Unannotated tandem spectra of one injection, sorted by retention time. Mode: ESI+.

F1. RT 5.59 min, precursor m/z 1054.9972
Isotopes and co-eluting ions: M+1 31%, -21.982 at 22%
strong (>30%): 972.9914 890.9791 808.9834 1054.9956
medium (5-30%): 931.9930 867.0297 726.9647 785.0162 1013.9905 949.0388 973.4912 932.4778 269.0078 849.9781 703.0054 644.9707
weak (<5%): 891.4825 1014.5096

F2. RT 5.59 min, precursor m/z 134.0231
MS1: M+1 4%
strong (>30%): 64.0358 80.9820 87.9593 94.0314 105.0206 111.1270 130.9442 40.0651 42.0379 42.9844 45.0656 47.0512 49.9747 50.9722 51.0746 60.0414 61.0211 65.0089

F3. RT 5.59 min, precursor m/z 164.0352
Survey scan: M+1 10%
strong (>30%): 62.9830

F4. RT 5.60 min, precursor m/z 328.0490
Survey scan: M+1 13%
strong (>30%): 164.0355 120.0059
medium (5-30%): 62.9819

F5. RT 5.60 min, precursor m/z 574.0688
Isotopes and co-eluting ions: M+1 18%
strong (>30%): 328.0449 164.0355
medium (5-30%): 246.0368 128.9593 120.0043 306.0054
weak (<5%): 62.9819 269.0124 350.0219 388.0018 432.0409 141.9876 187.0046 470.0090

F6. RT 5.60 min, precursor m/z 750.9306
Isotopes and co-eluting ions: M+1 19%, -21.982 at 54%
strong (>30%): 586.9136 504.9042 668.9238 128.9545 164.0355
medium (5-30%): 422.9026 328.0449 269.0101 246.0412 545.9141 627.9210 234.0296 268.0199 292.9653 340.9005 388.0157 433.0171 505.0590

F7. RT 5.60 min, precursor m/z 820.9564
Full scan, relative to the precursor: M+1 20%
strong (>30%): 697.9431 269.0078 738.9305 656.9431 128.9609 615.9382 575.0711
medium (5-30%): 292.9774 586.9068 328.0576 493.0692 504.9137 574.0673 105.0004 187.0046 329.0536 492.0679 574.9431

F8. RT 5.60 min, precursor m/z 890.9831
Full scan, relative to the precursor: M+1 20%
strong (>30%): 726.9647 644.9564 808.9714 562.9491
medium (5-30%): 269.0101 767.9811 480.9491 685.9728 186.9988 890.9749
weak (<5%): 292.9653 398.9350 768.4680 849.9822 316.9406 809.4831 603.9673 727.4725

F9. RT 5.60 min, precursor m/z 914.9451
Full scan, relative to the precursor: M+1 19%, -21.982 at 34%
strong (>30%): 750.9286 832.9418 668.9202 791.9379
medium (5-30%): 586.9136 644.9672 914.9486 808.9714 726.9647 873.9418 792.4363 504.9042 562.9525 709.9271 128.9577 269.0170 833.4489
weak (<5%): 685.9397

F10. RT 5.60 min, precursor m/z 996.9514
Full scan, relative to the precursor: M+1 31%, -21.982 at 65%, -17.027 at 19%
strong (>30%): 832.9418 914.9401 750.9286 996.9453
medium (5-30%): 955.9525 873.9251 668.9165 791.9379 269.0101 586.9068 874.4238 915.4631
weak (<5%): 187.0026 504.9074 548.0177 709.9608 751.0905 830.3885

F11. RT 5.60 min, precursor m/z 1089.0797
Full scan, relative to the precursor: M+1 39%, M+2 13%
strong (>30%): 761.0526 843.0597 925.0598 679.0374 597.0314 515.0250
medium (5-30%): 1007.0748 832.9418 433.0171 269.0078 914.9274 1089.0914 939.4258 996.9363 998.8409
weak (<5%): 298.0289 351.0191 599.9468

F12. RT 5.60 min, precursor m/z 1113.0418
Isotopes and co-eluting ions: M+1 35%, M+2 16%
strong (>30%): 949.0344 1031.0403 867.0173
medium (5-30%): 785.0122 761.0487 515.0154 925.0726 703.0054 269.0078 621.0060 843.0556 433.0229 597.0348 962.8694 679.0410 1007.0748 1023.4506 1053.4761

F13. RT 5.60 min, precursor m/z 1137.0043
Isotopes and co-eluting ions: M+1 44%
strong (>30%): 1054.9910 972.9739 1137.0021
medium (5-30%): 890.9749 1013.9815 1096.0083 808.9794 1055.5023 269.0078 726.9647 1031.0312 1096.4922 931.9887 1014.4739 949.0258 515.0250 644.9457 785.0162

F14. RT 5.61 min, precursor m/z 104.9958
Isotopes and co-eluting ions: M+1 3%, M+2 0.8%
strong (>30%): 47.9082 59.0707 41.0100 42.9226 45.9796 49.0599 50.0194 51.9419 54.0215 54.9853 55.9651 56.9111 57.8949 58.0693 60.9365 61.9412 63.0376 65.0848

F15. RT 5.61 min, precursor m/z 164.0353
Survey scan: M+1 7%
strong (>30%): 62.9830
weak (<5%): 44.0356 120.0042 164.0336

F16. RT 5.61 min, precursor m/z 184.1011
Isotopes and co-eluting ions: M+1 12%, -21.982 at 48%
strong (>30%): 102.0916 62.9841 111.0069
medium (5-30%): 43.0231 78.0384 83.0014 101.9412 112.0563 119.0899 124.0780 125.0221 127.1367 149.8107 166.8371 179.9008 40.9227 71.0737 71.9317

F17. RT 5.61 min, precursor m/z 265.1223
strong (>30%): 122.0745
medium (5-30%): 144.0513 81.0464
weak (<5%): 42.0342

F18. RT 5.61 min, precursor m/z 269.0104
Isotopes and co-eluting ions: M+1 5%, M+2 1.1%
strong (>30%): 104.9960

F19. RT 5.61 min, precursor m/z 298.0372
strong (>30%): 104.9960 134.0224

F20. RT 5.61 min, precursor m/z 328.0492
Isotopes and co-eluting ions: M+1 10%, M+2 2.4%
strong (>30%): 164.0336 120.0058
medium (5-30%): 62.9830
weak (<5%): 134.0256

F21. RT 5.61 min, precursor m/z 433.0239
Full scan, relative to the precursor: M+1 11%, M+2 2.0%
strong (>30%): 104.9960 187.0025
weak (<5%): 269.0076

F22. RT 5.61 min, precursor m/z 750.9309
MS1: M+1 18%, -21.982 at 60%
strong (>30%): 586.9097 504.9133 668.9305
medium (5-30%): 128.9592 422.9052 250.9525 627.9240 292.9675
weak (<5%): 269.0145 340.9029 412.9731 414.9776 443.5081 545.9202 548.9882 585.9296 587.4239

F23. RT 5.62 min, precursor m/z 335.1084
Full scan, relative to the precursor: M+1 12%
strong (>30%): 335.1101
medium (5-30%): 203.0635
weak (<5%): 128.9592 130.9666 317.0955 60.9091 62.9852 64.9409 77.0422 109.9449 131.9043 211.9933 219.7965 245.0852 272.1724 216.9306 217.1542 217.7780

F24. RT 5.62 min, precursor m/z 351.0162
strong (>30%): 104.9960
medium (5-30%): 187.0025

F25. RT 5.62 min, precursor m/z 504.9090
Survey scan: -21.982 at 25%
strong (>30%): 340.8951 128.9576
medium (5-30%): 422.9167 234.9247
weak (<5%): 250.9569 316.9353 256.7247 292.9891 294.9698 306.0076 382.9934 446.8766

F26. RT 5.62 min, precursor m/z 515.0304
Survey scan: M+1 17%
strong (>30%): 269.0099 187.0025
medium (5-30%): 104.9946

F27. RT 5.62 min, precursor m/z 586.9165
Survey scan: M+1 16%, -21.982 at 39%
strong (>30%): 422.8994 128.9544 340.9003 316.9353
medium (5-30%): 504.9038 234.9354 465.0039
weak (<5%): 398.9486 552.8311 105.0032 250.9547 292.9795 315.9628 382.9989 413.8818

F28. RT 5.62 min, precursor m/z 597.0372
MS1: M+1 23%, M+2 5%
strong (>30%): 269.0099
medium (5-30%): 187.0005 433.0226
weak (<5%): 104.9931 351.0188

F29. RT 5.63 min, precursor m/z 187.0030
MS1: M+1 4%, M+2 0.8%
strong (>30%): 104.9961
weak (<5%): 46.9905 128.9576

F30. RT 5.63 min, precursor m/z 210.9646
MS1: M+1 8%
strong (>30%): 128.9560
medium (5-30%): 84.9655
weak (<5%): 104.9961 61.9744 62.9830

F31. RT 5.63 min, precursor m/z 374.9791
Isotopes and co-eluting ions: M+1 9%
strong (>30%): 128.9576

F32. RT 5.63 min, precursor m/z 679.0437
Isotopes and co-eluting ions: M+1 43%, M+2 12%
strong (>30%): 269.0054 433.0286
medium (5-30%): 128.9576 351.0110 438.9327 515.0215 187.0006 316.9380 356.9337 398.9460 446.8531 534.9205
weak (<5%): 84.1178 105.0004 120.0074 221.7909 292.9725 494.9744

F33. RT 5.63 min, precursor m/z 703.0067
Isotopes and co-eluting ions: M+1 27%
strong (>30%): 292.9677 456.9869 374.9720
medium (5-30%): 538.9879 128.9592 269.0077
weak (<5%): 134.0240 433.0403 620.9988 97.0188 120.0043 446.8739 466.8698 520.9324 534.9627 536.9474 552.8347 561.0099

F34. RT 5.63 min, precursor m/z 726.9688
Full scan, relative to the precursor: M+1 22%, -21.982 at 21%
strong (>30%): 480.9458 562.9589 398.9376
medium (5-30%): 316.9280 644.9669 292.9749 456.9839 560.9101 128.9624 374.9747 605.8163
weak (<5%): 539.0107 701.8840 235.2006 253.1637 258.8188 317.3259 335.1000

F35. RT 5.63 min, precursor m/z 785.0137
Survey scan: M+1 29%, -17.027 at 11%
strong (>30%): 538.9814 456.9839 621.0023 292.9701 374.9774
medium (5-30%): 128.9560 702.9977 398.9348 480.9612 562.9489 316.9280 423.8018 600.9247 601.3554 602.9556 654.3375
weak (<5%): 231.2366 269.0146

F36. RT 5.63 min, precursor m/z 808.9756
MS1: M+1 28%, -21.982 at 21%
strong (>30%): 644.9562 562.9589 480.9489 726.9682
medium (5-30%): 398.9432 539.0010 292.9701 316.9455 374.9802 456.9778 572.8420 620.9988 623.3475 625.8236 640.9259 654.3232 666.7916 672.3920

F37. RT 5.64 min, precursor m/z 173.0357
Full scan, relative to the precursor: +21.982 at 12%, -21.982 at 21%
strong (>30%): 113.0329 58.0704 59.0761 70.0714 144.0531
medium (5-30%): 60.8993 70.9979 91.9511 95.0001 114.8435 125.8943 126.0410 152.1194 160.1777 129.0087 129.9154 132.1208 132.9346

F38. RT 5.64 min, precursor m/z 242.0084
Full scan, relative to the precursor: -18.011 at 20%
strong (>30%): 62.9830 120.0058
medium (5-30%): 112.9597 141.9875
weak (<5%): 44.0337 45.0014 77.9689 86.9683 91.9120 98.9846 104.9918 106.0254 117.9960 119.0041 159.1601 178.0922 209.0449 159.9981

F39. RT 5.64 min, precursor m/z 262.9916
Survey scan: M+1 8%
strong (>30%): 104.9932
medium (5-30%): 120.0058 62.9852 219.1220 76.8881 78.9599 116.1227 118.9367 130.0451 166.1083 167.9537 171.8223 181.0299 194.8493 207.9997 221.1237 229.0938 231.2686

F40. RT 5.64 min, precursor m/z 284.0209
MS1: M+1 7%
strong (>30%): 120.0074

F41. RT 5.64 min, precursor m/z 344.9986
strong (>30%): 104.9961 141.9875 120.0074
medium (5-30%): 239.0049 160.0034 84.9642 117.9929 166.0431 173.0366 186.0199 215.1212 257.0154 262.9842
weak (<5%): 47.9160 79.0835 86.0989 98.9902 118.9965

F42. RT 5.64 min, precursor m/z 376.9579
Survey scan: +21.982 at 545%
strong (>30%): 128.9560
medium (5-30%): 234.9248

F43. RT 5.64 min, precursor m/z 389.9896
strong (>30%): 128.9560
weak (<5%): 234.9356

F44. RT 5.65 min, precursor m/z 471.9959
strong (>30%): 128.9560
medium (5-30%): 307.9777
weak (<5%): 320.6995 62.9741 72.0462 101.1044 137.0854 144.9332 148.0220 165.1190 166.8990 206.7773 219.0804 225.9754 232.1500 251.1107 261.9164 278.0888

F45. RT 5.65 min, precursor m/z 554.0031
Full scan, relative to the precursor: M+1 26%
strong (>30%): 128.9560 307.9876 385.9531
medium (5-30%): 292.9677 274.9176 389.9919 316.9430 340.8979 347.9214 429.9692 472.2082
weak (<5%): 178.8582 184.9366 225.9776 231.0977 234.9248 242.9690 243.7714

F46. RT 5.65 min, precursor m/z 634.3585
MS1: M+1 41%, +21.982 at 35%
strong (>30%): 634.3607
weak (<5%): 128.9592 398.2222 552.8380 617.3479 473.2624 487.2817 571.2991 632.4012

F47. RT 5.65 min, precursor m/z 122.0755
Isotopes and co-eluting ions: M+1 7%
strong (>30%): 42.0360
medium (5-30%): 81.0478 54.0350
weak (<5%): 52.0210 122.0793

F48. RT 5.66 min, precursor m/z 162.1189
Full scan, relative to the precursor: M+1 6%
strong (>30%): 85.0303 60.0828 43.0194 103.0411 102.0946
medium (5-30%): 58.0662 57.0352 162.1170 59.0740 44.0505
weak (<5%): 45.0580 41.0397

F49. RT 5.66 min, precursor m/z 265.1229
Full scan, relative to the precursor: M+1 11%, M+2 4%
strong (>30%): 122.0746
medium (5-30%): 144.0532 81.0465

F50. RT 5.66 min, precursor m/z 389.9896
strong (>30%): 122.0762 128.9577
medium (5-30%): 144.0532 81.0440

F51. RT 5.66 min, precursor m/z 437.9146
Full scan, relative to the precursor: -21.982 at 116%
strong (>30%): 340.9006 128.9593 234.9249 287.9452
medium (5-30%): 251.9533 305.9612 393.9207
weak (<5%): 85.9438 100.0010 111.8512 120.0043 121.0922 129.9667 145.0467 149.8882 217.0612 221.8182 235.9233

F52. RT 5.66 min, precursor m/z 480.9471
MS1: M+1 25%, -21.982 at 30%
strong (>30%): 316.9332 234.9271 128.9577 279.9881
medium (5-30%): 164.0319 265.9669 287.9548 337.0117 340.8928 103.0982 126.1263 129.9571 135.9574 274.8875 301.9626 323.0092 340.1148 354.9401

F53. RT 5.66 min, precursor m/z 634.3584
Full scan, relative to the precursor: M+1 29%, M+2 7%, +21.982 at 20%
strong (>30%): 634.3574
weak (<5%): 398.2336

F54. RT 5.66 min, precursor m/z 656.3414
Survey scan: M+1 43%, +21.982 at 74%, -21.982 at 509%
strong (>30%): 656.3418 634.3574
weak (<5%): 574.9263 638.3245

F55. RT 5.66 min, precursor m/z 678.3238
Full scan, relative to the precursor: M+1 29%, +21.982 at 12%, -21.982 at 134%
strong (>30%): 678.3235
medium (5-30%): 656.3310
weak (<5%): 494.9559 128.9609 358.8668 429.0083 519.9099 534.9337 618.2285 648.3195 661.3234 73.0434 86.0494 120.0090 209.2218 210.0378 216.1635 219.2366

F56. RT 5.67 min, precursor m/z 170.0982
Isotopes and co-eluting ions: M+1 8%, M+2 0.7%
strong (>30%): 124.0906 83.0630
medium (5-30%): 96.0716 109.0817 97.0784 81.0465 56.0503 68.0499
weak (<5%): 107.0641 125.0757 95.0631 82.0682

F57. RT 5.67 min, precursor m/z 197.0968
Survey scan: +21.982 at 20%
strong (>30%): 124.0890
medium (5-30%): 83.0643 96.0702 81.0478 109.0802 56.0514 95.0618 97.0742 122.0731 152.0710 68.0522 71.0596 93.0460 110.0703 123.0486 135.0658 142.9572 164.9187

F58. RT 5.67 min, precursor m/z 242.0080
strong (>30%): 62.9842 120.0059
medium (5-30%): 117.9945 155.0507 197.1120 141.9977 207.1818
weak (<5%): 54.0401 56.9684 58.0737 59.0599 84.0818 98.9847 99.0882 109.0670 112.9732 131.9658 144.0835

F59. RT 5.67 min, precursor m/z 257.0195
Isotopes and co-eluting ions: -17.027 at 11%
strong (>30%): 120.0090 62.9808 110.0717
medium (5-30%): 141.9910 78.8925 112.9612 117.9899 242.1680 166.1048 171.9016 175.8339 178.0322 183.8603 184.9156 185.8724 186.0641 192.1750 192.8575

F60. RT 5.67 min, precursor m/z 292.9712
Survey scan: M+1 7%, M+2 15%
strong (>30%): 128.9577
weak (<5%): 84.9643

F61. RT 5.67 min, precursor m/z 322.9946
strong (>30%): 128.9545
medium (5-30%): 191.0506 104.9961 162.1188 173.0459 266.1205
weak (<5%): 70.0703 73.0313 90.1275 96.9247 106.0442 110.8457 135.8738 136.9506 141.9926 145.0416 157.0186 164.0607

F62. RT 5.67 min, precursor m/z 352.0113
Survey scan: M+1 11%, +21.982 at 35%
strong (>30%): 128.9577
medium (5-30%): 104.9947 173.0367
weak (<5%): 105.9965 141.9876 263.9904 81.0035 84.9669 159.0911 160.0053 181.9900 195.2420 205.9577 207.1029 209.0430 283.9338 334.1823

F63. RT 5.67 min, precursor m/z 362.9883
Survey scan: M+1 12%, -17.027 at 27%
strong (>30%): 128.9561
medium (5-30%): 265.9715 142.9757 157.8686 167.8208 173.0330 279.9129 308.6836 334.9484 350.9454
weak (<5%): 226.2566 227.2491 227.7494 228.1674 230.2014 230.9953 236.1090 241.9384

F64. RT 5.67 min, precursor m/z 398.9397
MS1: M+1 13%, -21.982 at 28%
strong (>30%): 128.9545 234.9271 136.0639 250.1008
medium (5-30%): 97.0341 102.0548 316.9382 298.1090 56.0303 57.0597 84.0457 120.0028 145.0450 163.0452 164.0373 211.0574 219.9592 234.1738

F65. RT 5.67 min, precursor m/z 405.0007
strong (>30%): 128.9561
medium (5-30%): 87.0273 234.0555 250.1008
weak (<5%): 80.0727 116.9070 136.0754 165.0143 177.0809 193.0976 226.0580 234.9098 250.2452 264.0749 278.0280 298.0945 308.0074 322.9839

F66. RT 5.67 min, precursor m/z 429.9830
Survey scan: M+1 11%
strong (>30%): 128.9561
medium (5-30%): 265.9715 79.9370 144.9333 234.9249 250.9661 293.1314 411.3415 412.1685 41.9095 164.0373 226.9103 234.7505 256.1466 262.9593 263.9402 273.1729 274.9271

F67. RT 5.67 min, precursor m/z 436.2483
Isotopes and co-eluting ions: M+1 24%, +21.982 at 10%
strong (>30%): 436.2488 287.1635
medium (5-30%): 120.0859 272.1495 128.9561 304.1865 401.2119 419.2201 70.0691 113.0748 245.1382 259.1672 329.9695 342.1628
weak (<5%): 115.0907 165.1118 289.1723 95.0631

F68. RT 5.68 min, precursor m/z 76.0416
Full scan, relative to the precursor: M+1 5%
strong (>30%): 43.0074
medium (5-30%): 41.0172 43.1827 47.0203 52.7483 55.1992 74.2712 42.0123 47.9354 49.0265 55.6617 56.8867 58.0672 58.1926 59.0167 60.3358 60.9124 61.0474

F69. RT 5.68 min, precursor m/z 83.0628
strong (>30%): 42.0342
medium (5-30%): 56.0503
weak (<5%): 43.0425 40.0207 40.9524 41.9167 54.0339 61.0474 66.0396 73.0445 81.0263 83.0642 44.0543 44.9665 45.9825 47.9004 48.0640 51.9622

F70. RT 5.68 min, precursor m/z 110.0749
strong (>30%): 56.0503 82.0555
medium (5-30%): 42.0378 66.0338 67.0841 81.0490 83.0694 93.0446 47.0059 51.0555 54.9687 55.9409 56.9514 59.9053 60.9234 68.8894 69.0400 69.8868

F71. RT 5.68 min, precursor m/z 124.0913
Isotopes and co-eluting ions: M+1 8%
strong (>30%): 42.0351

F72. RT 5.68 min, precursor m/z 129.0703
strong (>30%): 83.0630
medium (5-30%): 56.0503 84.9668 66.0350 61.9755
weak (<5%): 43.0425

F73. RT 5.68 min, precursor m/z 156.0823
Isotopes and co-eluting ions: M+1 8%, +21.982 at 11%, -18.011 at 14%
strong (>30%): 96.0577 110.0732 83.0617
medium (5-30%): 93.0487 138.0695 56.0493 82.0516 69.0470 95.0617
weak (<5%): 68.0533 81.0478 42.0351 66.0361 41.0415 54.0380

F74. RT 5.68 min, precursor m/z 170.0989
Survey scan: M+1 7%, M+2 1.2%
strong (>30%): 124.0921 83.0617
medium (5-30%): 96.0688 109.0787 81.0478 97.0783 68.0521 56.0503
weak (<5%): 95.0631 125.0725

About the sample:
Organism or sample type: Homo sapiens
Instrument: ABI Sciex 6600 TripleTOF
Sample: genotype: YEATS9 knockdown; strain: MCF-7; material: breast cancer cells; chromatography: Reversed phase; ACQUITY UPLC BEH Amide (100 x 2.1mm,1.7um); sample source: MCF-7 cell
Dataset: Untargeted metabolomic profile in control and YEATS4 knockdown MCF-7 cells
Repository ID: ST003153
